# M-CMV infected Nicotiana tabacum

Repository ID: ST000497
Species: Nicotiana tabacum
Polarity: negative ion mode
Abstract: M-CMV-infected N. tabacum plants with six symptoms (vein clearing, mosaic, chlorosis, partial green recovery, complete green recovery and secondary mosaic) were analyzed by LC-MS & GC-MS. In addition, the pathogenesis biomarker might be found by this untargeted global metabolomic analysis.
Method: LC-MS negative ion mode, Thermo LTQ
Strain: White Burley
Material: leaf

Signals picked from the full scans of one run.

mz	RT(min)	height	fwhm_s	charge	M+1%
315.4	5.92	1.8e3	4	-	-
947.4	5.92	1.7e3	6	-	-
890.5	5.92	1.7e3	9	-	-
361.5	5.92	1.4e3	4	-	-
905.7	5.92	1.0e3	2	-	-
188.2	5.93	2.8e3	29	-	-
957.2	5.93	2.5e3	3	-	-
160.2	5.93	2.3e3	4	-	-
714.9	5.93	1.4e3	12	-	-
825.7	5.93	1.4e3	4	-	-
352.4	5.93	1.1e3	4	-	-
972.3	5.93	9.9e2	3	-	-
397.5	5.94	4.9e3	3	-	-
352.9	5.94	4.5e3	2	-	-
555.2	5.94	3.3e3	4	-	-
189.1	5.94	2.4e3	10	-	-
528.5	5.94	1.9e3	4	-	-
931.2	5.94	1.3e3	10	-	-
232.2	5.94	1.1e3	4	-	-
856.7	5.94	1.1e3	4	-	-
654.8	5.94	9.7e2	3	-	-
462.6	5.94	9.7e2	4	-	-
220.3	5.94	9.7e2	3	-	-
780.8	5.94	2.8e3	7	-	-
85.0	5.94	2.2e3	44	-	-
681.0	5.94	2.1e3	7	-	-
957.7	5.94	1.7e3	3	-	-
726.9	5.94	1.6e3	5	-	-
221.2	5.94	1.4e3	5	-	-
233.2	5.94	1.3e3	14	-	-
494.5	5.95	4.2e3	4	-	-
846.8	5.95	2.8e3	3	-	-
769.6	5.95	2.1e3	11	-	-
251.1	5.95	1.7e3	7	-	-
822.8	5.95	1.3e3	6	-	-
931.6	5.95	1.3e3	7	-	-
413.1	5.95	1.3e3	4	-	-
727.7	5.95	1.2e3	10	-	-
885.5	5.96	3.6e3	6	-	-
684.5	5.96	3.0e3	5	-	-
495.5	5.96	2.5e3	9	-	-
783.7	5.96	2.5e3	7	-	-
545.5	5.96	1.6e3	3	-	-
499.0	5.96	1.3e3	3	-	-
677.0	5.96	1.1e3	8	-	-
548.6	5.96	8.2e2	4	-	-
399.7	5.97	4.6e3	6	-	-
409.5	5.97	4.1e3	5	-	-
599.5	5.97	3.0e3	3	1	48
426.8	5.97	2.7e3	2	-	-
735.6	5.97	2.6e3	5	-	-
298.3	5.97	2.5e3	3	-	-
776.7	5.97	2.1e3	3	-	-
508.7	5.97	2.1e3	4	-	-
228.3	5.97	2.0e3	9	-	-
891.6	5.97	1.9e3	4	-	-
942.7	5.97	1.9e3	5	-	-
753.6	5.97	1.7e3	11	-	-
799.4	5.97	1.6e3	4	-	-
338.6	5.97	1.6e3	8	-	-
547.4	5.97	1.3e3	4	-	-
923.8	5.97	1.2e3	3	-	-
852.1	5.97	1.1e3	3	-	-
575.4	5.97	5.4e3	6	-	-
334.5	5.97	5.2e3	4	-	-
765.6	5.97	2.6e3	17	1	58
410.4	5.97	2.0e3	2	-	-
757.6	5.97	1.7e3	4	-	-
693.8	5.97	1.5e3	4	-	-
905.9	5.97	8.0e2	3	-	-
787.5	5.98	5.4e3	4	-	-
831.1	5.98	5.3e3	4	-	-
847.3	5.98	4.6e3	15	-	-
425.6	5.98	4.5e3	3	-	-
722.9	5.98	3.0e3	3	-	-
408.0	5.98	2.8e3	6	-	-
328.7	5.98	2.6e3	7	-	-
502.6	5.98	2.3e3	5	-	-
653.6	5.98	1.6e3	15	-	-
86.0	5.98	8.0e2	3	-	-
507.4	5.99	4.1e3	8	-	-
372.7	5.99	3.8e3	3	-	-
596.5	5.99	3.3e3	6	1	48
809.6	5.99	2.9e3	9	-	-
668.4	5.99	2.6e3	6	-	-
655.7	5.99	2.1e3	12	-	-
625.5	5.99	1.7e3	5	1	63
524.6	5.99	1.2e3	7	-	-
352.7	5.99	9.2e2	4	-	-
751.6	6.00	4.8e3	6	1	54
829.7	6.00	2.6e3	6	-	-
730.9	6.00	2.3e3	4	-	-
498.5	6.00	2.2e3	2	1	52
438.6	6.00	2.0e3	4	-	-
503.4	6.00	1.9e3	2	-	-
770.6	6.00	1.8e3	3	-	-
523.5	6.00	1.8e3	5	-	-
265.3	6.00	1.8e3	15	-	-
932.6	6.00	1.6e3	3	-	-
930.2	6.00	1.6e3	5	-	-
